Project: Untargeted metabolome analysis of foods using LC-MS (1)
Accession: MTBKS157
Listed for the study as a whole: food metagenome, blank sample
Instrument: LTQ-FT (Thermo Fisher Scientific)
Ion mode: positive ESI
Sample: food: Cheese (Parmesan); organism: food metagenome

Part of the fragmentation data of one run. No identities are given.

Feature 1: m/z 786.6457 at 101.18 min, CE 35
               m/z relative abundance
=====================================
           375.142                266
           376.354                325
           482.418                339
           531.514                284
           562.781                412
           565.729                250
           566.828                410
           653.655                262
           696.945                441
           699.557                306
           742.013                522
           742.784               1000
           743.720                267
           754.615                942

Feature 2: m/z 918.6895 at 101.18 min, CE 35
               m/z relative abundance
=====================================
           580.712                181
           594.023                109
           615.827                112
           651.710                 73
           661.890                 99
           712.813                 99
           736.945                 62
           758.383                 84
           861.106                151
           876.967                 78
           890.877                 57
           902.632               1000

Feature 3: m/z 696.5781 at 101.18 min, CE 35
               m/z relative abundance
=====================================
           381.282                140
           383.399                273
           397.360                688
           409.432                358
           425.408                123
           451.495                154
           563.540                408
           564.567                124
           591.519               1000
           592.607                321
           665.420                292
           666.373                152
           679.273                641
           680.465                163

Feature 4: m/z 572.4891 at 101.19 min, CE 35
               m/z relative abundance
=====================================
           299.201                813
           327.239                272
           355.357                123
           383.447                176
           411.421                585
           439.397               1000
           467.513                427
           553.854                 38
           554.594                 44

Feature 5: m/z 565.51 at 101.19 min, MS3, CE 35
               m/z relative abundance
=====================================
           175.043                 78
           193.241                 44
           196.964                 77
           207.238                 45
           217.304                364
           223.075                 32
           232.884                 28
           235.179                200
           245.312                219
           253.222               1000
           263.245                318
           271.222                 83
           281.194                461
           299.321                 27

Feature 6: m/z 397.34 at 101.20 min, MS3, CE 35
               m/z relative abundance
=====================================
           133.038                 77
           136.965                 84
           148.976                 69
           165.236                 84
           179.239                 67
           193.346                 90
           207.189                 72
           217.122                607
           225.271                 98
           233.457                 55
           235.130                177
           253.055               1000
           271.017                214
           280.980                194

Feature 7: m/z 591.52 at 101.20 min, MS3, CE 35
               m/z relative abundance
=====================================
           253.087                196
           265.039               1000
           364.758                229

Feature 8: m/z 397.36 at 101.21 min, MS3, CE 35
               m/z relative abundance
=====================================
           122.927                 44
           147.192                 94
           150.925                 58
           170.976                 91
           174.997                 24
           189.242                 97
           193.220                 22
           207.452                 36
           224.995                243
           235.455                154
           253.250               1000
           270.995                466

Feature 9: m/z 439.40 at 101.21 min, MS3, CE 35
               m/z relative abundance
=====================================
           126.883                233
           136.839                 81
           141.148                 51
           154.940                 71
           193.241                 78
           201.253                 32
           211.174                102
           221.059                123
           239.013               1000
           257.164                 43
           267.401                 69

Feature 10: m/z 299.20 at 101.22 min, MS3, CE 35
               m/z relative abundance
=====================================
            98.994                426
           108.847                 96
           127.042               1000
           155.099                372
           173.265                 46

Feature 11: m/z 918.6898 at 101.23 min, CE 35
               m/z relative abundance
=====================================
           503.342                 56
           509.775                 55
           574.676                 50
           576.553                757
           577.596                 75
           594.566                 85
           618.990                 63
           650.516                 45
           653.555                 71
           745.574                 60
           756.337                 63
           891.055                 54
           900.571               1000
           901.536                177

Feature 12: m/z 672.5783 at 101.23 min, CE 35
               m/z relative abundance
=====================================
           383.327                 79
           384.459                 87
           397.320                157
           398.391                465
           399.407                180
           426.422                 91
           427.375                 84
           565.587                145
           566.533                817
           567.576                464
           584.792                 97
           653.717                298
           654.427                299
           655.219               1000

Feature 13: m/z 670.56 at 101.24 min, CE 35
               m/z relative abundance
=====================================
           355.379                151
           383.386                184
           397.410                579
           411.497                 26
           425.448                154
           493.459                 23
           537.489                 64
           565.522               1000
           652.145                 53
           653.064                429

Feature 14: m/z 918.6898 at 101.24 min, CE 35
               m/z relative abundance
=====================================
           576.791                240
           608.746                121
           638.589                239
           649.359                128
           650.582                268
           667.298                175
           715.793                137
           790.072                225
           845.919                153
           848.307                207
           869.888                125
           872.769                202
           900.624                460
           901.706               1000

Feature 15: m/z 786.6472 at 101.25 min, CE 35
               m/z relative abundance
=====================================
           397.241                572
           398.322                464
           481.560                412
           530.424                417
           566.193               1000
           566.867                279
           567.695                352
           613.452                223
           630.490                291
           637.315                264
           703.358                427
           742.501                258
           757.327                251
           768.615                756

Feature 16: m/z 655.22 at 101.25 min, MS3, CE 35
               m/z relative abundance
=====================================
           339.344                322
           343.432                222
           357.070                148
           370.511                100
           399.282                148
           417.180                202
           497.034                148
           551.200               1000
           555.688                545

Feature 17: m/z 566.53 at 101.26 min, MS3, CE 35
               m/z relative abundance
=====================================
           264.340                567
           329.798                357
           368.179               1000
           547.698                206

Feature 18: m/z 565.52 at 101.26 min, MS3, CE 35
               m/z relative abundance
=====================================
           163.029                 76
           165.062                 96
           175.111                100
           189.283                 88
           217.190                627
           224.557                 71
           229.313                 95
           235.241                235
           245.137                385
           253.156               1000
           263.136                494
           271.176                263
           281.195                521
           299.086                123

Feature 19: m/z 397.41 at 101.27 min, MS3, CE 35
               m/z relative abundance
=====================================
           121.198                 44
           123.174                 39
           147.201                 46
           153.089                 66
           160.990                 59
           164.968                 36
           175.105                 44
           193.102                 47
           207.111                 60
           217.273                224
           225.268                 57
           235.272                238
           253.213               1000
           271.198                100

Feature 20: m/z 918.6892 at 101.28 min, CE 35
               m/z relative abundance
=====================================
           300.375                 27
           558.563                 28
           576.611                522
           594.119                 75
           631.679                 32
           675.392                 53
           734.206                 29
           738.614                134
           791.990                 32
           829.450                 50
           858.549                 26
           872.750                 45
           900.109                378
           900.789               1000

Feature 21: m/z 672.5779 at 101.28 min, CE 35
               m/z relative abundance
=====================================
           356.277                203
           383.326                123
           384.433                181
           385.426                 68
           397.248                277
           398.357                562
           399.414                156
           425.432                 90
           565.820                211
           566.553               1000
           567.499                473
           653.573                108
           654.190                743
           655.245                734

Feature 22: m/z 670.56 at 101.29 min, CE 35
               m/z relative abundance
=====================================
           355.393                122
           383.393                226
           397.319                616
           425.337                111
           465.474                 21
           537.461                 76
           565.511               1000
           652.298                 29
           653.041                376

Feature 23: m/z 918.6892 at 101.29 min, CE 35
               m/z relative abundance
=====================================
           345.416                238
           502.451                196
           576.715                469
           577.855                212
           578.788                254
           619.568                194
           677.438                179
           681.367                135
           834.985                238
           857.962                132
           874.645                149
           887.528                235
           901.741               1000
           902.717                304

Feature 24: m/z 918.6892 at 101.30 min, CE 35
               m/z relative abundance
=====================================
           497.699                236
           577.748                473
           579.632                399
           610.548                334
           649.153                151
           683.361                368
           748.627                166
           774.989                394
           802.985                241
           834.792                158
           875.179                203
           884.979                541
           902.416               1000
           903.086                549

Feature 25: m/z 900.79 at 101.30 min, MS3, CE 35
               m/z relative abundance
=====================================
           282.659                139
           560.832                376
           576.581               1000
           789.697                285

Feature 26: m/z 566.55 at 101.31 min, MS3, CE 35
               m/z relative abundance
=====================================
           166.125                371
           175.167                349
           179.117                380
           208.074                874
           217.094                486
           236.220                463
           253.529                818
           254.292               1000
           264.429                522
           271.167                752
           281.375                493
           319.321                863
           524.129                187

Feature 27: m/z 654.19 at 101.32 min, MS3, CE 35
               m/z relative abundance
=====================================
           267.825               1000
           370.580                418
           491.040                226

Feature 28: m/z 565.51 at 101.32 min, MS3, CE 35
               m/z relative abundance
=====================================
           190.971                 91
           193.023                 79
           203.230                 94
           211.251                123
           217.253                496
           235.105                411
           239.007                105
           245.401                130
           253.203               1000
           263.274                 83
           266.802                 90
           271.229                173
           281.123                462
           491.055                 97

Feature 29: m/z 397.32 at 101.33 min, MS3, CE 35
               m/z relative abundance
=====================================
           119.111                 46
           139.102                 46
           153.066                 41
           165.027                 41
           179.100                 76
           183.133                 43
           193.277                100
           207.074                107
           217.289                380
           225.349                112
           235.291                152
           253.124               1000
           271.185                 91
           281.188                 48

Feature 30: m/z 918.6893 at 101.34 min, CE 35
               m/z relative abundance
=====================================
           535.751                 31
           546.130                 46
           558.494                164
           576.593                584
           594.111                 48
           606.638                 27
           633.221                 31
           637.658                 38
           667.963                 23
           683.605                 27
           738.615                 27
           830.493                 66
           832.629                 35
           900.601               1000

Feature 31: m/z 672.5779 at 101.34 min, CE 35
               m/z relative abundance
=====================================
           225.272                 51
           378.447                 32
           444.252                 36
           495.599                 37
           539.495                 28
           540.541                 36
           550.937                 29
           567.626                 41
           570.532                 40
           584.773                 90
           628.666                 49
           641.403                 51
           655.166               1000
           655.799                 61

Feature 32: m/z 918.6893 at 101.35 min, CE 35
               m/z relative abundance
=====================================
           541.864                300
           576.435                579
           577.450                423
           637.496                277
           646.886                271
           667.507                355
           669.926                459
           739.378                298
           804.335                338
           832.683               1000
           859.808                788
           900.685                357
           901.728                643
           902.797                374

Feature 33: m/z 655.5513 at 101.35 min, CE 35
               m/z relative abundance
=====================================
           228.883                239
           313.158                195
           368.861                204
           378.069                291
           383.389                361
           384.320                339
           386.454                324
           391.154                319
           441.672                351
           454.496                316
           472.123                334
           567.560                191
           600.678                248
           637.553               1000

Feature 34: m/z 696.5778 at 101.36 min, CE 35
               m/z relative abundance
=====================================
           381.393                 68
           383.363                188
           397.327                411
           409.444                192
           425.340                 70
           451.468                100
           467.433                 48
           563.527                246
           591.493                563
           663.745                 82
           664.454               1000
           665.423                420
           678.698                107
           679.397                195

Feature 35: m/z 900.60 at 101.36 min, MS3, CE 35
               m/z relative abundance
=====================================
           241.506                294
           340.511                215
           546.374                330
           558.520               1000
           560.547                234
           576.468                863
           738.820                285

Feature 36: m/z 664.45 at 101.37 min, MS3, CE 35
               m/z relative abundance
=====================================
           495.302                 34
           496.329                 67
           551.306                130
           552.450                406
           607.450                100
           608.489               1000

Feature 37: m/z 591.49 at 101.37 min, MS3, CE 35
               m/z relative abundance
=====================================
           178.971                302
           189.208                 49
           190.737                 49
           217.163                317
           219.389                161
           221.109                501
           223.461                104
           225.127                131
           235.471                115
           245.387                491
           253.186               1000
           265.278                361
           281.395                875
           327.699                296

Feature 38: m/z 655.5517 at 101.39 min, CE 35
               m/z relative abundance
=====================================
           209.020                239
           309.234                214
           356.288                213
           384.408                659
           409.098                283
           439.462                228
           445.103                189
           472.271                183
           497.335                383
           535.405                338
           597.855                219
           599.177                214
           611.535                385
           637.338               1000

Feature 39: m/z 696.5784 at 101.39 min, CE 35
               m/z relative abundance
=====================================
           381.439                 60
           383.306                113
           397.405                342
           409.431                163
           425.432                 83
           451.484                 91
           535.592                 41
           563.546                231
           579.430                 39
           591.569                554
           664.420               1000
           665.435                383
           678.639                112
           679.369                184

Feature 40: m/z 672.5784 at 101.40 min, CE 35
               m/z relative abundance
=====================================
           273.265                206
           355.236                129
           383.375                543
           399.395                236
           417.323                304
           445.367                453
           501.414                103
           557.420               1000
           567.707                324
           568.613                152
           585.524                263
           654.729                149
           655.690                504
           656.441                207

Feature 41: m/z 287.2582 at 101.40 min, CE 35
               m/z relative abundance
=====================================
           120.929                130
           142.172                 68
           143.185                 39
           161.144                 29
           177.142                 43
           183.184                 42
           191.016                 66
           229.138                126
           259.126                 61
           269.282               1000

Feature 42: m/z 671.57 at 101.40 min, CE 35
               m/z relative abundance
=====================================
           355.358                125
           383.413                303
           384.383                 39
           397.364                718
           425.403                125
           537.604                 79
           538.682                 30
           565.515               1000
           566.489                308
           652.616                228
           653.292                352
           654.217                 57

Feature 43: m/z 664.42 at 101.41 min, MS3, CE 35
               m/z relative abundance
=====================================
           496.390                 55
           551.354                 98
           552.365                618
           607.420                 94
           608.355               1000

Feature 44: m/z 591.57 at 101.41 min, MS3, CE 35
               m/z relative abundance
=====================================
           168.980                103
           180.992                 49
           183.050                113
           189.049                139
           217.007                331
           225.236                 88
           235.354                191
           245.086                409
           253.165               1000
           263.327                288
           271.321                281
           281.179                771
           327.329                 83
           339.600                182

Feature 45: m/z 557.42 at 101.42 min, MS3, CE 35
               m/z relative abundance
=====================================
           273.374               1000
           310.690                353

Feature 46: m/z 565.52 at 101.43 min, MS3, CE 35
               m/z relative abundance
=====================================
           167.073                235
           169.173                182
           175.106                170
           179.248                160
           189.060                 96
           193.267                116
           217.158               1000
           235.296                245
           245.168                221
           253.155                897
           263.373                343
           266.238                170
           270.966                114
           281.090                206

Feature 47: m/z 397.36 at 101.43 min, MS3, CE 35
               m/z relative abundance
=====================================
           121.115                 60
           136.524                102
           137.159                 90
           161.118                 35
           165.005                 40
           175.242                 64
           179.096                101
           193.048                 62
           207.031                 55
           217.211                335
           235.291                220
           253.163               1000
           271.132                 81
           291.390                 38

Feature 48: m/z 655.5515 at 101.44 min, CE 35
               m/z relative abundance
=====================================
           385.176                 65
           390.347                 76
           405.201                 85
           407.366                 74
           412.406                 78
           455.012                 97
           493.447                 65
           521.478                154
           525.146                 84
           539.285                136
           541.321                165
           549.503                235
           637.378               1000
           637.989                120

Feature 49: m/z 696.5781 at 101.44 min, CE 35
               m/z relative abundance
=====================================
           381.387                 97
           383.359                141
           397.309                427
           409.424                235
           425.458                 75
           451.440                118
           563.526                278
           574.587                 47
           591.513                838
           608.526                 58
           664.395               1000
           665.492                372
           678.594                 78
           679.432                293

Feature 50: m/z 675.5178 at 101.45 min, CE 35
               m/z relative abundance
=====================================
           293.229                325
           321.331                151
           355.245                 29
           383.337                 53
           419.336                424
           447.462                171
           558.404                 33
           559.516                100
           565.540                 29
           587.525               1000
           656.999                 21

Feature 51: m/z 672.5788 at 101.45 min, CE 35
               m/z relative abundance
=====================================
           245.255                253
           273.328                254
           355.239                214
           405.400                 81
           417.391                517
           445.321                707
           459.397                 89
           483.295                 84
           501.599                 90
           515.527                444
           557.523               1000
           585.414                381
           655.681                253
           656.402                260

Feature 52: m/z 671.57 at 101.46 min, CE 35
               m/z relative abundance
=====================================
           355.274                114
           383.440                155
           384.467                186
           397.347                507
           398.307                500
           425.190                 81
           426.412                335
           492.595                 76
           538.698                 81
           565.508                272
           566.606               1000
           569.432                 74
           635.383                 80
           653.623                890

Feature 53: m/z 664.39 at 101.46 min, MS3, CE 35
               m/z relative abundance
=====================================
           496.368                 81
           551.317                102
           552.328                474
           607.431                171
           608.399               1000

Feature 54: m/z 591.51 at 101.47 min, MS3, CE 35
               m/z relative abundance
=====================================
           179.140                 99
           207.358                201
           217.231                429
           225.229                176
           235.197                349
           237.195                307
           245.222                173
           247.403                 84
           253.125               1000
           265.210                164
           281.116                253
           313.241                197
           327.291                146
           341.371                140

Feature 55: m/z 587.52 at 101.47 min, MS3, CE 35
               m/z relative abundance
=====================================
           259.888                 50
           262.958                 43
           274.168                 36
           274.900                345
           283.245                 71
           293.174               1000
           321.166                730
           333.321                782
           361.461                755
           369.267                 38
           377.051                 60
           415.308                 36
           521.741                123
           531.230                528

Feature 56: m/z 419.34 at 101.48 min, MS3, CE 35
               m/z relative abundance
=====================================
           247.067                146
           262.888                156
           267.704                256
           275.221                317
           293.361               1000
           305.252                200
           333.380                246
           340.750                151
           363.401                156

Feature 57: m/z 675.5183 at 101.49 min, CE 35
               m/z relative abundance
=====================================
           265.163                 42
           293.342                390
           321.317                208
           397.487                 21
           419.474                453
           447.400                255
           559.519                167
           565.404                 35
           586.857                102
           587.589               1000
           588.623                 56
           657.584                 30
           658.665                 33

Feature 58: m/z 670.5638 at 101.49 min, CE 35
               m/z relative abundance
=====================================
           355.408                166
           383.359                261
           384.418                100
           397.371                636
           398.485                319
           425.398                178
           426.480                 68
           537.415                 72
           538.571                 69
           565.518                813
           566.595               1000
           652.157                 82
           653.262                589
           654.176                351

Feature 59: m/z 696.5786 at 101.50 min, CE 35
               m/z relative abundance
=====================================
           383.431                140
           397.251                308
           398.415                576
           409.317                121
           410.339                202
           452.670                125
           564.395                524
           565.668                220
           592.501               1000
           593.606                289
           611.564                147
           679.715                480
           680.564                471
           681.416                139

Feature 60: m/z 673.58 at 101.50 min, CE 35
               m/z relative abundance
=====================================
           273.162                209
           301.335                212
           383.448                563
           396.969                136
           417.250                282
           445.245                579
           515.417                140
           557.503               1000
           566.751                209
           567.531                279
           568.515                241
           585.516                422
           654.674                136
           655.806                226
